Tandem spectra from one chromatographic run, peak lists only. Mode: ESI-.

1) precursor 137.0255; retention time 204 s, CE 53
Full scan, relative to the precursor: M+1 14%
65.0396   5%
79.9578   3%
93.0355   100%
99.9270   3%
137.0258   6%

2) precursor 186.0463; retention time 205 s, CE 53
91.9736   22%
101.0406   13%
114.0259   88%
129.0289   11%
186.0464   100%

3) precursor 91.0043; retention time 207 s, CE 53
56.9846   96%
59.9474   84%
82.1402   100%

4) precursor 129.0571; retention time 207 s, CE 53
68.9981   24%
84.9437   100%
87.8951   27%
99.0098   42%
129.0571   99%

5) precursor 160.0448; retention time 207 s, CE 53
51.5945   26%
56.8158   26%
58.0296   100%
63.7772   29%
65.3331   27%
72.3387   28%
77.5980   32%
79.8142   28%
91.4587   33%
107.5575   33%
118.0896   32%
118.8019   35%
123.0632   33%

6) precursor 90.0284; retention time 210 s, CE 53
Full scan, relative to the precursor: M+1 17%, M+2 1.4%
72.0172   3%
88.0127   2%
90.0285   100%

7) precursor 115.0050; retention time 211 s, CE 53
58.7826   44%
71.0141   100%
111.7169   52%

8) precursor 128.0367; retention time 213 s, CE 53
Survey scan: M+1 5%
82.0303   2%
84.0462   1%
128.0368   100%

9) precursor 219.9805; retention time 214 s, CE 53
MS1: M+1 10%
66.0429   3%
93.0354   20%
94.0388   100%
96.0432   3%
98.9570   4%
138.0291   29%
140.0338   4%
219.9805   7%

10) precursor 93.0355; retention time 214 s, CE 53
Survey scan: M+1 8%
65.0396   5%
93.0355   100%

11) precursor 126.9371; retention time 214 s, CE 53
57.0343   17%
71.9081   19%
82.9467   100%

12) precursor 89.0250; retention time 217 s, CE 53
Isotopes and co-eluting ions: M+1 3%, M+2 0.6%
71.0140   3%
87.0094   2%
89.0251   100%

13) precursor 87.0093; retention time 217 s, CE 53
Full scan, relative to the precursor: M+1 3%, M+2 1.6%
51.3605   5%
52.4794   4%
57.9597   5%
59.0138   8%
60.7779   5%
63.3314   5%
87.0095   100%

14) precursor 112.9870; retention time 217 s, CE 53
68.9958   100%
90.0529   6%
91.9754   8%
98.8976   5%

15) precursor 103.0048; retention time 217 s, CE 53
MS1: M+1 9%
54.9767   14%
57.0343   16%
59.0137   100%

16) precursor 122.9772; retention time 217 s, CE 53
64.9700   2%
79.9577   100%
94.9816   19%
98.8885   2%
122.9772   27%

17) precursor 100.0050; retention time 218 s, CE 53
94.8861   60%
100.0052   100%

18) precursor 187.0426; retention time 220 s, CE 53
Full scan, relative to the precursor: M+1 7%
55.5841   3%
68.2201   3%
71.0141   6%
72.1314   3%
73.5858   3%
79.4886   3%
84.3466   4%
98.6018   3%
109.2429   4%
112.1628   3%
115.0222   100%
141.7856   3%
187.0426   97%

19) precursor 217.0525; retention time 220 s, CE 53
65.0397   3%
93.0354   100%
96.9610   4%
137.0257   32%

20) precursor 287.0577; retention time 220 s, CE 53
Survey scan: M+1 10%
91.9732   25%
115.0223   100%
279.3051   15%
287.0581   75%

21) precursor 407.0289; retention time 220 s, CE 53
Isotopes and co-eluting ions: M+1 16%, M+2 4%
93.0351   100%
309.6884   23%
363.9817   24%
399.8146   27%

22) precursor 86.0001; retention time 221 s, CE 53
55.4078   18%
56.1206   17%
56.6806   17%
64.9576   16%
66.9823   19%
67.6139   16%
86.0003   100%

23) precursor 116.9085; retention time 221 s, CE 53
50.9717   20%
73.0297   57%
99.9268   100%

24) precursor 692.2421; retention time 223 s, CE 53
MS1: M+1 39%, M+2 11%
58.9295   2%
65.0393   3%
91.9725   4%
93.0354   100%
96.9613   3%
137.0256   24%
216.9822   8%
372.8542   3%

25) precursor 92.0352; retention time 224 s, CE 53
50.5308   21%
56.4226   22%
57.0314   19%
59.4217   19%
63.5338   21%
66.1064   20%
73.7291   20%
92.0352   100%

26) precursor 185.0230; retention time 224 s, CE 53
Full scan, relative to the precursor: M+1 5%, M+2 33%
50.9054   75%
52.1997   79%
57.2670   78%
63.3136   88%
66.3466   84%
69.4311   73%
82.2561   90%
85.0429   88%
89.6854   100%
101.7626   97%
103.1226   92%
103.4880   82%
114.1964   100%

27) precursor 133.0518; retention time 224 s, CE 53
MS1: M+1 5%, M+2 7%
60.9857   29%
63.9904   25%
71.0139   49%
87.0462   43%
133.0523   100%

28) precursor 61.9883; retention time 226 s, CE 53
61.9883   100%

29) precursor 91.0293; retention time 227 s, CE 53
59.8825   23%
73.5615   24%
91.0294   100%

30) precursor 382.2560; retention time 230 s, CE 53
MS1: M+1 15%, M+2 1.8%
61.9882   100%
91.9752   3%

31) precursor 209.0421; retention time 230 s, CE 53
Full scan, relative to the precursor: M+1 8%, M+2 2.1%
96.9613   85%
123.8593   94%
138.9624   100%

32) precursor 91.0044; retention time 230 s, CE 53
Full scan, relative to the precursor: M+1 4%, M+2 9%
72.8336   100%
74.7948   97%

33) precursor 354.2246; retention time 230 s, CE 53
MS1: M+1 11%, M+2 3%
58.0574   2%
61.9883   100%
69.9934   3%
114.9338   2%
231.8652   3%

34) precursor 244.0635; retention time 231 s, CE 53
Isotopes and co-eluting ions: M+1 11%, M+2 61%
82.0938   8%
91.9770   10%
99.9271   12%
115.0222   100%
244.0637   36%

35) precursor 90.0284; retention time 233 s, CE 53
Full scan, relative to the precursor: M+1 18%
50.2926   3%
64.0959   4%
77.2644   4%
77.6036   4%
87.3718   4%
90.0286   100%

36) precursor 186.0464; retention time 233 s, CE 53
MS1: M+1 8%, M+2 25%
91.9752   12%
114.0256   100%
134.1448   6%
186.0466   70%

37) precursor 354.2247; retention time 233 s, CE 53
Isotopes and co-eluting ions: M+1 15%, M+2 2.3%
54.4838   3%
54.8788   3%
61.9883   100%
70.3136   3%
86.0165   4%
162.7321   4%
201.4884   4%
226.8142   4%

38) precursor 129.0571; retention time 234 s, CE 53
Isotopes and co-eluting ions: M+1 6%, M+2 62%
78.1315   78%
84.1385   99%
88.4522   83%
90.9111   87%
99.6226   92%
110.5316   100%

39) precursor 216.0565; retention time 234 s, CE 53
71.9960   13%
107.9831   14%
114.0259   100%
163.8093   13%
216.0571   71%

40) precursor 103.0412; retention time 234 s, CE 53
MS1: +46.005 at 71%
51.0764   27%
57.0344   50%
59.0138   100%
61.9882   36%
64.9874   29%
67.0439   27%
73.0297   34%
91.9761   45%
103.0413   54%

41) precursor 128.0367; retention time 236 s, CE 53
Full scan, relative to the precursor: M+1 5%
57.4157   17%
62.4230   19%
65.5585   20%
72.1319   21%
121.2424   22%
128.0366   100%

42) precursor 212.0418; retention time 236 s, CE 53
57.4866   65%
61.1866   75%
80.1458   79%
82.7063   89%
88.1923   79%
154.2131   94%
199.5831   100%

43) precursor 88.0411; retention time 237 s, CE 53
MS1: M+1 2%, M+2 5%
59.0137   17%
88.0410   100%

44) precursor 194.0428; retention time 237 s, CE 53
61.9882   2%
79.9577   100%
80.9656   10%
106.9822   11%
124.0085   3%

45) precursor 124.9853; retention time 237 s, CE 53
51.1338   6%
61.9883   100%
63.7541   6%
65.8780   7%
72.4473   7%
81.9534   11%
82.5527   7%
95.8044   7%
96.7850   7%

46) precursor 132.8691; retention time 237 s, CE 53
53.8260   25%
69.1397   29%
91.4343   28%
109.5161   35%
110.5324   32%
132.8689   100%

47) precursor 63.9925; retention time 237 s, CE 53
52.0203   2%
52.8035   2%
63.9925   100%

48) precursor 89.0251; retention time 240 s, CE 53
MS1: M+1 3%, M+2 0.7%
71.0139   3%
87.0094   2%
89.0251   100%

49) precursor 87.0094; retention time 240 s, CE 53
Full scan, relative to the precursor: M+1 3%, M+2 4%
51.4902   25%
55.1076   22%
60.1856   25%
69.5834   24%
71.7865   26%
74.9959   24%
77.7056   25%
87.0095   100%

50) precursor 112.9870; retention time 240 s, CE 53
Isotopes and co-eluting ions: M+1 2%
68.9958   100%
84.0081   6%
85.0299   7%
91.9737   11%

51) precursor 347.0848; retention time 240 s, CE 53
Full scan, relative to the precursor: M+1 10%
61.9883   100%
91.9719   46%
96.0272   45%
195.0128   47%
197.9151   49%
201.0216   44%
225.0915   47%

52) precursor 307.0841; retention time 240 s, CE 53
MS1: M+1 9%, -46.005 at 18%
71.0139   100%
85.0109   85%
115.0224   87%
123.0520   33%
138.9813   35%
187.0441   42%
307.0844   90%

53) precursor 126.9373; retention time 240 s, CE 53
75.1854   100%
79.3061   87%
82.9468   92%

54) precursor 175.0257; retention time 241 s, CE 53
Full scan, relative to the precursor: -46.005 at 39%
59.0925   50%
59.3380   59%
60.2164   47%
62.3613   47%
62.3645   52%
78.5110   52%
86.4552   57%
87.0093   100%
97.4035   49%
110.6008   51%

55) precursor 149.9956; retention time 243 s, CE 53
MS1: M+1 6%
53.6419   51%
57.1408   44%
58.0376   46%
61.5688   41%
77.4210   46%
109.7710   70%
149.9959   100%

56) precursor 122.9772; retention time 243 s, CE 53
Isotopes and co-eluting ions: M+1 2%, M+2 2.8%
79.9577   100%
91.9772   7%
94.9819   23%
122.9774   32%

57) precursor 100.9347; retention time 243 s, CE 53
54.8617   52%
61.4252   52%
68.0176   49%
89.3573   56%
100.9347   100%

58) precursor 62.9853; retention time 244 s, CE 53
51.1287   1%
55.4718   2%
58.5001   2%
62.9854   100%

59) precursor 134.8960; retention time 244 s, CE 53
86.0387   23%
91.0452   20%
91.9729   27%
92.0763   23%
99.9269   57%
134.8961   100%

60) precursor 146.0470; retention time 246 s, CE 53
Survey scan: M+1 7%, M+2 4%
56.5561   19%
64.6001   20%
70.7184   25%
74.0250   100%
84.0463   27%
114.2371   23%

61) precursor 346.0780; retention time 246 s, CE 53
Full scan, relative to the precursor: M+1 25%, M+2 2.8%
51.5931   17%
53.2909   17%
55.2179   18%
61.9884   100%
63.3726   26%
66.5273   17%
69.4548   17%
69.6058   18%
81.6418   19%
85.7579   23%
92.0462   20%
116.8064   18%
192.1370   19%
200.4311   20%

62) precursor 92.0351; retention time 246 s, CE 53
78.3356   14%
92.0353   100%

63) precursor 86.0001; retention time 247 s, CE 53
63.2906   17%
71.2149   20%
77.1556   19%
86.0004   100%

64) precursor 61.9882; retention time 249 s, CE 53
61.9883   100%

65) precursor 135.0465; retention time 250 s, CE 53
99.9268   95%
135.0466   100%

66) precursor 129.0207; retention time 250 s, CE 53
84.9438   52%
85.0300   100%
86.0410   46%
129.0206   71%

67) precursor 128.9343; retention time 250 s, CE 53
57.9132   34%
59.0628   33%
85.0298   100%
91.9729   46%

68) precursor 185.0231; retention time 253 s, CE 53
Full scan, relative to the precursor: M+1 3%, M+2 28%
56.3784   74%
58.6456   66%
64.0812   66%
66.2806   73%
70.0858   71%
139.3398   100%

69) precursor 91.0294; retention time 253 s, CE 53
50.1048   22%
54.9362   26%
63.4001   26%
91.0295   100%

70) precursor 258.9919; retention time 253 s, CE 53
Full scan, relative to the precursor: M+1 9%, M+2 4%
66.9722   6%
91.9727   17%
91.9776   8%
134.0388   18%
135.0465   100%
161.9070   8%
179.0358   38%

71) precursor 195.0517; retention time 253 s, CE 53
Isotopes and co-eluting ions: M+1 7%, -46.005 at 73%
66.0314   60%
79.9581   100%
91.9735   75%
137.9216   79%
176.2274   75%

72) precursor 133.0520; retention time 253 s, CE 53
86.0629   40%
91.9743   69%
133.0518   100%

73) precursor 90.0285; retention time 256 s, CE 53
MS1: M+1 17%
57.0300   5%
67.3800   4%
84.8073   4%
90.0285   100%

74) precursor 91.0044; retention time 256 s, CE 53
51.8514   95%
61.6406   100%
62.9507   75%
63.3882   79%
82.4498   96%

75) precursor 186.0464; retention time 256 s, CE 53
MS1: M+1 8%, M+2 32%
56.9323   12%
66.8817   9%
91.9741   12%
114.0260   100%
124.9039   11%
168.9806   10%
186.0463   87%

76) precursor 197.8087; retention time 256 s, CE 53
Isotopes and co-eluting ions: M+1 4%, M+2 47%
62.7649   47%
74.0012   59%
84.7690   48%
88.5684   58%
110.5885   54%
158.4684   56%
162.8402   100%
166.8340   64%

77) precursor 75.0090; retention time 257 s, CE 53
55.7548   26%
60.0373   24%
67.1153   23%
75.0090   100%

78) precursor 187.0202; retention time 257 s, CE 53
71.0141   4%
72.9008   3%
114.8741   3%
115.0223   100%

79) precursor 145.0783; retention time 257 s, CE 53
61.3631   17%
64.2240   20%
65.1972   19%
66.9763   23%
78.4066   21%
83.6457   23%
91.9759   22%
99.6623   25%
103.7662   22%
115.8225   22%
145.0783   100%

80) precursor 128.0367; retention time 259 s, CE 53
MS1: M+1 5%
58.4529   14%
90.0475   15%
128.0368   100%

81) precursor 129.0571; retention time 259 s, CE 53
85.0302   100%
100.0103   46%
101.0258   61%

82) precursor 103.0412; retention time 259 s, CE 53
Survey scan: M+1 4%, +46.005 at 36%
50.0338   36%
57.0345   74%
59.0137   82%
72.9117   33%
73.0297   41%
91.9747   46%
103.0414   100%

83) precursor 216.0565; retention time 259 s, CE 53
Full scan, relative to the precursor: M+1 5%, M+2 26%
91.9759   33%
101.8665   22%
114.0259   100%
134.0174   23%
212.1296   25%
216.0564   67%

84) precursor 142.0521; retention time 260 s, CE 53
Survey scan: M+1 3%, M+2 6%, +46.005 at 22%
52.9035   25%
95.6922   28%
97.1641   27%
100.0415   100%
107.5023   30%
122.8695   28%

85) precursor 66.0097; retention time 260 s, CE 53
52.7730   4%
63.4946   5%
66.0098   100%

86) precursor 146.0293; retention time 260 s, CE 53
62.3724   57%
68.0379   71%
74.0250   100%
82.2630   65%
94.3475   63%

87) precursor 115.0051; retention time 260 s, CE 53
59.3089   100%
66.6215   91%
72.1973   95%
91.1492   90%

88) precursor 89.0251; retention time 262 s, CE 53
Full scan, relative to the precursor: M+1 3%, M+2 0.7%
71.0140   3%
87.0095   2%
89.0252   100%

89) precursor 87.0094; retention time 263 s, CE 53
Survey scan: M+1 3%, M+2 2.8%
50.0591   15%
53.0839   15%
74.9473   16%
87.0093   100%

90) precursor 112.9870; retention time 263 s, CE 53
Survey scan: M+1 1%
61.4968   6%
68.9958   100%
90.0928   8%
105.9634   8%

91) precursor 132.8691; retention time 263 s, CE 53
66.8118   27%
67.6300   35%
80.7234   28%
83.7379   30%
91.9754   80%
95.5840   34%
110.0521   40%
128.5282   31%
132.8691   100%

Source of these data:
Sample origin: Rattus norvegicus
Instrument: Thermo Q Exactive Orbitrap
Time: 3 weeks treatment
Treatment: vehicle (saline)
Health: control (group housed)
Material: serum
Sample: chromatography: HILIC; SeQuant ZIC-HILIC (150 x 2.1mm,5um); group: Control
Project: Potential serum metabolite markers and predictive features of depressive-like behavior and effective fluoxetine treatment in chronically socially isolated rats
